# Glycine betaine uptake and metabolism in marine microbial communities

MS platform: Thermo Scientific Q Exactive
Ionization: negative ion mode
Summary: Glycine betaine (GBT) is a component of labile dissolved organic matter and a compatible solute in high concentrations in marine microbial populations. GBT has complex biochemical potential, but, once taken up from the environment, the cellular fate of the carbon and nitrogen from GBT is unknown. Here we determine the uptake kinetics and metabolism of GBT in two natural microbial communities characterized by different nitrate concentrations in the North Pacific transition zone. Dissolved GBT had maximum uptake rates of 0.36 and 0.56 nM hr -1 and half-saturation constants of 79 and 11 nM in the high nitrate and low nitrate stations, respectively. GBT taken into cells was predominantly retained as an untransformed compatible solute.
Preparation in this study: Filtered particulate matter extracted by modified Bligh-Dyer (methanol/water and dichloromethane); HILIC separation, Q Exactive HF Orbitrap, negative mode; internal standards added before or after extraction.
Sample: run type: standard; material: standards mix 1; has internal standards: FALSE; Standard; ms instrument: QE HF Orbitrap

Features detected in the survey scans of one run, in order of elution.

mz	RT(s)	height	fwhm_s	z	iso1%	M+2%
61.0269	669	2.9e5	37	-	-	-
80.0105	669	1.8e5	86	-	-	-
60.9667	670	7.0e5	5	-	-	-
94.9892	671	6.6e5	21	-	-	-
171.1383	671	1.4e5	29	-	-	-
280.1040	672	2.2e5	9	-	-	-
60.8696	673	5.6e5	10	-	-	-
60.9802	673	3.2e5	21	-	-	-
228.0810	674	3.5e5	15	-	-	-
167.0430	674	1.9e5	13	-	-	-
312.1303	674	1.8e5	11	-	-	-
416.5633	674	9.8e4	7	-	-	-
131.0353	675	3.6e5	4	-	-	-
157.0511	675	3.6e5	17	-	-	-
133.0509	675	3.2e5	4	-	-	-
99.0188	675	2.3e5	26	-	-	-
127.0502	675	2.2e5	14	-	-	-
162.0664	675	1.6e5	7	-	-	-
100.0393	675	1.1e5	7	-	-	-
170.0451	676	4.5e5	13	-	-	-
118.0400	676	3.5e5	15	-	-	-
98.0058	677	4.8e5	12	-	-	-
331.1151	677	2.5e5	13	-	-	-
90.0086	677	1.6e5	14	-	-	-
93.0446	677	1.1e5	14	-	-	-
61.0174	678	7.2e5	13	-	-	-
146.0450	678	3.7e5	12	-	-	-
60.9736	678	1.8e5	6	-	-	-
72.0079	678	1.6e5	31	-	-	-
134.0462	678	8.9e4	10	-	-	-
144.0657	679	9.5e5	11	-	-	-
102.0549	679	3.2e5	10	-	-	-
60.9567	679	3.0e5	20	-	-	-
410.5640	679	1.0e5	13	-	-	-
115.0390	680	2.1e5	38	-	-	-
75.9934	681	1.7e5	28	-	-	-
60.8695	682	7.8e5	10	-	-	-
88.0392	683	9.6e5	11	-	-	-
130.0612	683	5.2e5	11	-	-	-
243.0987	683	2.2e5	9	-	-	-
89.0232	683	1.3e5	6	-	-	-
163.0617	684	7.3e5	4	-	-	-
121.0509	684	7.0e5	4	-	-	-
92.0242	684	6.7e5	4	-	-	-
136.0506	684	5.8e5	8	-	-	-
82.0286	684	5.7e5	4	-	-	-
148.0507	684	5.5e5	8	-	-	-
82.0399	684	5.5e5	7	-	-	-
171.0668	684	5.5e5	4	-	-	-
105.0447	684	5.0e5	12	-	-	-
65.0133	684	4.9e5	25	-	-	-
150.0664	684	4.9e5	6	-	-	-
120.0556	684	4.5e5	17	-	-	-
68.0130	684	4.3e5	24	-	-	-
122.0349	684	4.1e5	8	-	-	-
186.0780	684	4.1e5	8	-	-	-
134.0350	684	4.0e5	12	-	-	-
130.0401	684	3.8e5	8	-	-	-
123.0553	684	3.7e5	17	-	-	-
124.0506	684	3.7e5	14	-	-	-
159.0668	684	3.7e5	13	-	-	-
175.0616	684	3.7e5	9	-	-	-
110.0348	684	3.3e5	20	-	-	-
108.0192	684	3.2e5	4	-	-	-
147.0668	684	3.2e5	4	-	-	-
138.0663	684	3.0e5	6	-	-	-
189.0774	684	2.9e5	14	-	-	-
177.0775	684	2.6e5	11	-	-	-
354.0632	684	2.5e5	7	-	-	-
173.0825	684	2.5e5	10	-	-	-
162.0665	684	2.3e5	15	-	-	-
198.0780	684	2.2e5	11	-	-	-
114.0186	684	2.1e5	10	-	-	-
137.0347	684	2.0e5	14	-	-	-
146.0715	684	1.8e5	9	-	-	-
125.0346	684	1.5e5	6	-	-	-
111.0188	684	1.5e5	13	-	-	-
135.9442	684	9.2e4	9	-	-	-
140.9646	685	1.3e5	34	-	-	-
86.0236	687	3.3e5	22	-	-	-
61.0272	687	3.1e5	22	-	-	-
87.0439	688	3.4e5	88	-	-	-
176.0255	688	3.2e5	16	-	-	-
111.0552	688	2.3e5	12	-	-	-
61.0043	688	2.2e5	13	-	-	-
346.0559	688	1.3e5	17	-	-	-
560.8762	689	1.5e5	11	-	-	-
132.9833	689	1.1e5	8	-	-	-
330.0389	690	2.0e5	18	-	-	-
137.0347	694	1.1e5	9	-	-	-
192.9880	694	9.8e4	6	-	-	-
416.5643	695	9.0e4	5	-	-	-
60.9822	697	7.8e5	5	-	-	-
197.0216	697	5.3e5	11	-	-	-
226.0483	697	1.7e5	11	-	-	-
224.0231	697	1.3e5	8	-	-	-
256.0956	697	5.3e5	12	-	-	-
78.9578	697	1.9e5	15	-	-	-
105.9348	697	1.4e5	18	-	-	-
128.0343	698	9.4e5	14	-	-	-
